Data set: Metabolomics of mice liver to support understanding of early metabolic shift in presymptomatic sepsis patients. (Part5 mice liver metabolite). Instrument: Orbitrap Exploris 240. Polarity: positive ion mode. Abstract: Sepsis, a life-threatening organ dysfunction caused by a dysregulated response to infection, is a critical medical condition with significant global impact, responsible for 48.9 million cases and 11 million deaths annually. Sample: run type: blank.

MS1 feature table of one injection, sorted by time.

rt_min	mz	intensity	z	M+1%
6.42	211.144	9.4e4	-	-
6.42	448.276	4.0e4	-	-
6.42	170.154	2.4e4	-	-
6.43	374.239	1.5e5	-	-
6.43	207.099	5.9e4	-	-
6.43	298.186	3.7e4	-	-
6.44	279.134	1.6e5	-	-
6.44	179.128	7.6e4	-	-
6.44	80.948	2.0e4	-	-
6.46	462.291	1.2e5	-	-
6.46	298.097	1.0e5	-	-
6.46	174.112	8.1e4	-	-
6.46	292.175	6.9e4	-	-
6.46	270.191	5.7e4	-	-
6.46	178.123	2.7e4	-	-
6.46	138.091	2.7e4	-	-
6.46	372.257	2.2e4	-	-
6.46	522.753	1.8e4	-	-
6.47	156.102	2.3e5	-	-
6.47	72.044	6.5e4	-	-
6.47	196.094	5.1e4	-	-
6.47	237.221	2.7e4	-	-
6.47	269.211	2.6e4	-	-
6.47	577.708	2.3e4	-	-
6.47	138.128	2.1e4	-	-
6.47	162.112	2.0e4	-	-
6.48	328.197	1.9e5	-	-
6.48	460.239	1.8e5	-	-
6.48	222.149	1.4e5	-	-
6.48	122.060	4.4e4	-	-
6.48	326.269	3.0e4	-	-
6.48	244.154	2.4e4	-	-
6.48	99.055	2.4e4	-	-
6.48	112.076	2.2e4	-	-
6.48	214.107	2.0e4	-	-
6.49	158.118	1.2e5	-	-
6.49	180.100	5.6e4	-	-
6.49	212.127	3.3e4	-	-
6.49	177.139	2.6e4	-	-
6.50	218.139	7.9e4	-	-
6.50	249.157	4.6e4	-	-
6.50	200.184	2.3e4	-	-
6.51	191.128	7.7e4	-	-
6.51	145.086	2.8e4	-	-
6.53	446.260	4.6e5	1	22
6.53	673.357	2.4e5	2	63
6.53	297.191	1.8e5	-	-
6.53	314.217	1.7e5	-	-
6.53	160.133	1.2e5	-	-
6.53	114.128	6.8e4	-	-
6.53	182.115	6.2e4	-	-
6.53	190.159	5.3e4	-	-
6.53	376.820	2.8e4	-	-
6.53	167.070	2.4e4	-	-
6.53	336.931	2.3e4	-	-
6.53	67.054	2.0e4	-	-
6.54	418.265	1.7e5	-	-
6.54	99.044	1.5e5	-	-
6.54	506.317	5.8e4	-	-
6.54	290.160	3.2e4	-	-
6.54	481.817	2.2e4	-	-
6.54	192.123	2.1e4	-	-
6.54	470.812	2.0e4	-	-
6.54	304.821	2.0e4	-	-
6.55	372.202	4.5e5	-	-
6.55	195.088	2.0e5	-	-
6.55	213.073	9.4e4	-	-
6.55	787.914	8.5e4	-	-
6.55	197.080	6.5e4	-	-
6.55	257.100	4.1e4	-	-
6.55	173.081	3.7e4	-	-
6.55	241.105	3.2e4	-	-
6.55	256.263	2.7e4	-	-
6.55	227.089	2.4e4	-	-
6.55	182.154	2.2e4	-	-
6.55	380.814	1.9e4	-	-
6.56	504.265	1.3e5	-	-
6.56	342.212	4.7e4	-	-
6.56	191.154	4.0e4	-	-
6.56	148.973	3.9e4	-	-
6.56	170.154	2.8e4	-	-
6.56	172.097	2.4e4	-	-
6.56	138.055	2.2e4	-	-
6.57	223.154	2.4e5	-	-
6.57	415.254	9.4e4	-	-
6.57	300.290	3.2e4	-	-
6.57	184.097	2.7e4	-	-
6.57	297.243	2.4e4	-	-
6.58	155.118	4.2e4	-	-
6.58	239.089	2.3e4	-	-
6.59	372.223	2.3e5	-	-
6.59	177.091	8.1e4	-	-
6.59	230.175	5.2e4	-	-
6.59	124.076	2.5e4	-	-
6.59	130.032	2.1e4	-	-
6.61	490.286	3.6e5	1	20
6.61	225.160	2.5e5	-	-
6.61	312.166	9.4e4	-	-
6.61	267.121	3.4e4	-	-
6.62	187.096	1.6e5	-	-
6.62	363.249	9.6e4	-	-
6.62	245.137	4.2e4	-	-
6.62	216.159	3.6e4	-	-
6.63	358.244	1.4e5	-	-
6.63	462.291	1.3e5	-	-
6.63	111.080	1.2e5	-	-
6.63	314.175	1.2e5	-	-
6.63	548.291	9.6e4	-	-
6.63	209.078	6.6e4	-	-
6.63	151.075	5.6e4	-	-
6.63	168.066	4.5e4	-	-
6.63	136.990	4.2e4	-	-
6.63	132.066	2.7e4	-	-
6.63	257.211	2.5e4	-	-
6.63	499.765	2.4e4	-	-
6.64	334.223	3.7e5	1	17
6.64	262.165	3.1e5	-	-
6.64	136.076	7.2e4	-	-
6.64	244.154	6.7e4	-	-
6.64	284.147	6.4e4	-	-
6.64	166.123	3.0e4	-	-
6.64	164.128	2.1e4	-	-
6.65	212.118	1.5e5	-	-
6.65	350.254	1.3e5	-	-
6.65	115.037	1.1e5	-	-
6.65	201.196	1.1e5	-	-
6.65	97.101	7.0e4	-	-
6.65	173.078	4.8e4	-	-
6.65	111.055	4.4e4	-	-
6.65	269.248	3.6e4	-	-
6.65	181.116	3.3e4	-	-
6.65	110.060	2.9e4	-	-
6.65	230.139	2.6e4	-	-
6.65	127.087	2.5e4	-	-
6.65	215.070	2.2e4	-	-
6.66	534.312	2.7e5	-	-
6.66	160.133	1.4e5	-	-
6.66	142.123	1.2e5	-	-
6.66	152.071	5.0e4	-	-
6.66	189.112	4.9e4	-	-
6.66	173.107	3.2e4	-	-
6.66	153.139	2.8e4	-	-
6.66	112.076	2.7e4	-	-
6.66	176.143	2.6e4	-	-
6.66	137.060	2.5e4	-	-
6.66	196.133	2.0e4	-	-
6.68	198.160	2.8e5	-	-
6.68	416.249	2.4e5	-	-
6.68	253.116	2.1e5	-	-
6.68	199.126	1.9e5	-	-
6.68	186.112	1.4e5	-	-
6.68	100.112	1.0e5	-	-
6.68	213.160	7.8e4	-	-
6.68	297.229	6.4e4	-	-
6.68	231.134	6.3e4	-	-
6.68	253.068	5.3e4	-	-
6.68	203.053	4.8e4	-	-
6.68	386.239	3.6e4	-	-
6.68	140.107	3.5e4	-	-
6.68	224.956	2.9e4	-	-
6.69	316.850	2.1e4	-	-
6.69	99.055	2.1e4	-	-
6.70	267.180	3.5e5	1	10
6.70	143.107	2.3e5	-	-
6.70	165.091	1.9e5	-	-
6.70	506.317	1.3e5	-	-
6.70	284.207	4.1e4	-	-
6.70	134.997	3.9e4	-	-
6.70	170.021	3.9e4	-	-
6.71	356.192	1.1e5	-	-
6.71	148.039	9.6e4	-	-
6.71	149.117	6.9e4	-	-
6.71	406.244	3.8e4	-	-
6.71	168.110	3.7e4	-	-
6.71	256.154	3.1e4	-	-
6.71	195.149	3.0e4	-	-
6.71	165.066	2.5e4	-	-
6.72	578.338	2.0e5	-	-
6.72	129.091	1.1e5	-	-
6.72	248.113	5.4e4	-	-
6.72	227.022	3.5e4	-	-
6.72	85.028	3.5e4	-	-
6.72	332.860	3.3e4	-	-
6.72	285.094	3.1e4	-	-
6.72	177.091	3.0e4	-	-
6.72	152.100	2.2e4	-	-
6.73	186.149	4.6e5	1	10
6.73	306.191	4.1e5	-	-
6.73	194.025	1.3e5	-	-
6.73	240.181	6.2e4	-	-
6.73	231.086	3.5e4	-	-
6.73	156.138	3.3e4	-	-
6.73	71.086	2.9e4	-	-
6.73	109.076	2.2e4	-	-
6.75	310.150	3.4e5	1	13
6.75	123.117	3.1e5	-	-
6.75	209.115	2.5e5	-	-
6.75	169.133	4.7e4	-	-
6.75	280.139	3.4e4	-	-
6.75	200.164	3.2e4	-	-
6.75	272.186	2.5e4	-	-
6.75	212.128	2.2e4	-	-
6.76	460.275	2.5e5	-	-
6.76	324.165	6.6e4	-	-
6.76	163.112	4.1e4	-	-
6.76	336.931	2.4e4	-	-
6.76	177.993	2.4e4	-	-
6.77	233.102	3.7e5	1	12
6.77	293.123	2.2e5	-	-
6.77	550.344	8.7e4	-	-
6.77	331.079	7.1e4	-	-
6.77	253.141	5.1e4	-	-
6.77	233.175	4.7e4	-	-
6.77	221.115	3.8e4	-	-
6.77	257.186	2.8e4	-	-
6.78	622.364	1.1e5	-	-
6.78	173.081	9.9e4	-	-
6.78	402.270	9.8e4	-	-
6.78	267.084	8.4e4	-	-
6.78	105.070	5.8e4	-	-
6.78	91.054	5.1e4	-	-
6.78	175.133	3.6e4	-	-
6.78	198.113	3.6e4	-	-
6.78	241.216	2.8e4	-	-
6.78	135.117	2.2e4	-	-
6.79	193.143	4.7e5	1	9
6.79	215.125	2.6e5	-	-
6.79	117.091	2.2e5	-	-
6.79	400.218	1.1e5	-	-
6.79	139.123	7.7e4	-	-
6.79	239.175	4.6e4	-	-
6.79	80.948	3.5e4	-	-
6.79	157.122	2.6e4	-	-
6.79	178.123	2.3e4	-	-
6.80	188.093	2.3e5	-	-
6.80	88.021	2.0e5	-	-
6.80	328.233	1.7e5	-	-
6.80	311.207	1.5e5	-	-
6.80	297.217	1.3e5	-	-
6.80	153.127	3.5e4	-	-
6.80	253.105	3.3e4	-	-
6.80	129.048	3.1e4	-	-
6.82	504.302	2.0e5	1	26
6.82	131.052	1.0e5	-	-
6.82	594.370	7.8e4	-	-
6.82	211.094	7.1e4	-	-
6.82	283.152	6.7e4	-	-
6.82	203.139	4.3e4	-	-
6.82	205.047	3.0e4	-	-
6.82	185.128	2.8e4	-	-
6.82	138.128	2.7e4	-	-
6.83	304.696	2.6e5	-	-
6.83	296.183	1.7e5	-	-
6.83	350.217	1.5e5	-	-
6.83	333.699	1.0e5	-	-
6.83	342.212	9.8e4	-	-
6.83	127.075	9.8e4	-	-
6.83	313.210	6.9e4	-	-
6.83	143.070	6.1e4	-	-
6.83	274.165	3.9e4	-	-
6.83	532.710	3.8e4	-	-
6.83	223.133	3.2e4	-	-
6.84	153.091	2.6e5	-	-
6.84	202.144	2.5e5	-	-
6.84	152.107	2.4e5	-	-
6.84	211.133	2.1e5	-	-
6.84	125.096	2.0e5	-	-
6.84	135.080	1.7e5	-	-
6.84	142.123	1.6e5	-	-
6.84	203.128	1.1e5	-	-
6.84	231.123	8.4e4	-	-
6.84	182.118	8.3e4	-	-
6.84	124.112	6.9e4	-	-
6.84	237.110	4.4e4	-	-
6.84	79.054	4.4e4	-	-
6.84	522.753	2.9e4	-	-
6.84	215.070	2.8e4	-	-
6.85	232.154	3.0e5	-	-
6.85	214.144	1.9e5	-	-
6.85	154.123	1.2e5	-	-
6.85	446.296	8.4e4	-	-
6.85	254.137	5.8e4	-	-
6.85	364.834	3.5e4	-	-
6.86	364.226	1.3e5	-	-
6.86	210.089	1.2e5	-	-
6.86	229.107	5.0e4	-	-
6.86	216.086	3.7e4	-	-
6.87	326.709	4.2e5	2	37
6.87	109.101	4.0e5	-	-
6.87	335.223	2.7e5	-	-
6.87	548.328	1.9e5	-	-
6.87	187.133	1.4e5	-	-
6.87	318.196	1.2e5	-	-
6.87	255.121	8.9e4	-	-
6.87	287.148	8.9e4	-	-
6.87	242.115	7.6e4	-	-
6.87	67.054	5.6e4	-	-
6.87	102.055	5.0e4	-	-
6.87	454.767	4.8e4	-	-
6.88	781.211	2.5e5	-	-
6.88	703.292	1.9e5	-	-
6.88	781.323	1.7e5	-	-
6.88	372.259	1.6e5	-	-
6.88	258.134	1.4e5	-	-
6.88	781.548	1.0e5	-	-
6.88	139.075	7.9e4	-	-
6.88	212.165	4.8e4	-	-
6.88	198.149	4.6e4	-	-
6.88	211.144	4.2e4	-	-
6.89	140.107	4.4e5	-	-
6.89	95.085	3.8e5	-	-
6.89	283.106	3.0e5	-	-
6.89	112.112	1.5e5	-	-
6.89	878.736	1.0e5	-	-
6.89	878.861	1.0e5	-	-
6.89	781.101	9.6e4	3	177
6.89	781.656	5.4e4	-	-
6.89	142.086	5.3e4	-	-
6.89	163.039	5.1e4	-	-
6.89	130.123	4.0e4	-	-
6.91	241.068	4.7e5	-	-
6.91	386.239	1.5e5	-	-
6.91	490.323	7.8e4	-	-
6.91	111.044	5.6e4	-	-
6.91	180.102	5.1e4	-	-
6.91	163.075	4.2e4	-	-
6.92	348.723	4.7e5	2	33
6.92	173.081	1.6e5	-	-
6.92	836.207	1.5e5	-	-
6.92	234.134	1.4e5	-	-
6.92	237.170	1.3e5	-	-
6.92	934.405	9.8e4	-	-
6.92	239.089	8.5e4	-	-
6.92	90.055	5.3e4	-	-
6.92	339.141	4.7e4	-	-
6.93	408.252	1.9e5	-	-
6.93	882.664	1.5e5	-	-
6.93	836.311	1.3e5	-	-
6.93	882.609	1.1e5	-	-
6.93	882.549	9.7e4	-	-
6.93	190.077	8.4e4	-	-
6.93	934.291	6.0e4	-	-
6.93	299.149	5.9e4	-	-
6.93	431.777	4.1e4	-	-
6.94	298.163	2.8e5	-	-
6.94	258.170	1.5e5	-	-
6.94	882.776	7.2e4	-	-
6.94	759.296	6.8e4	-	-
6.95	294.179	4.6e5	-	-
6.95	227.175	4.4e5	-	-
6.95	370.736	3.0e5	-	-
6.95	272.197	3.0e5	-	-
6.95	740.465	2.8e5	-	-
6.95	116.986	1.4e5	-	-
6.95	416.286	1.3e5	-	-
6.95	243.123	8.0e4	-	-
6.95	223.094	7.7e4	-	-
6.95	113.071	4.5e4	-	-
6.96	453.344	4.6e5	-	-
6.96	115.075	3.2e5	-	-
6.96	182.190	2.2e5	-	-
6.96	936.638	1.8e5	-	-
6.96	430.265	1.3e5	-	-
6.96	881.495	1.1e5	-	-
6.96	177.112	8.1e4	-	-
6.96	199.096	8.1e4	-	-
6.96	216.100	8.0e4	-	-
6.96	936.869	7.7e4	-	-
6.96	937.871	7.4e4	-	-
6.96	198.149	6.1e4	-	-
6.96	255.232	6.1e4	-	-
6.96	280.152	4.8e4	-	-
6.97	933.288	4.4e5	-	-
6.97	933.407	4.0e5	-	-
6.97	933.584	3.9e5	1	18
6.97	933.644	3.7e5	1	41
6.97	933.467	2.8e5	1	30
6.97	933.231	2.7e5	-	-
6.97	936.578	1.5e5	-	-
6.97	933.111	1.5e5	-	-
6.97	281.196	1.4e5	-	-
6.97	934.876	1.0e5	-	-
6.97	151.075	9.0e4	-	-
6.97	936.699	8.7e4	-	-
6.97	881.665	8.5e4	-	-
6.97	936.990	7.2e4	-	-
6.97	881.607	6.9e4	-	-
6.97	333.300	6.2e4	-	-
6.97	133.959	3.6e4	-	-
6.98	933.347	4.2e5	-	-
6.98	933.525	2.1e5	1	50
6.98	784.490	1.6e5	1	34
6.98	392.749	1.6e5	-	-
6.98	933.170	1.6e5	-	-
6.98	933.759	1.3e5	-	-
6.98	934.818	1.3e5	-	-
6.98	936.520	1.0e5	-	-
6.98	278.888	9.3e4	-	-
6.99	426.212	2.4e5	-	-
6.99	242.223	2.3e5	-	-
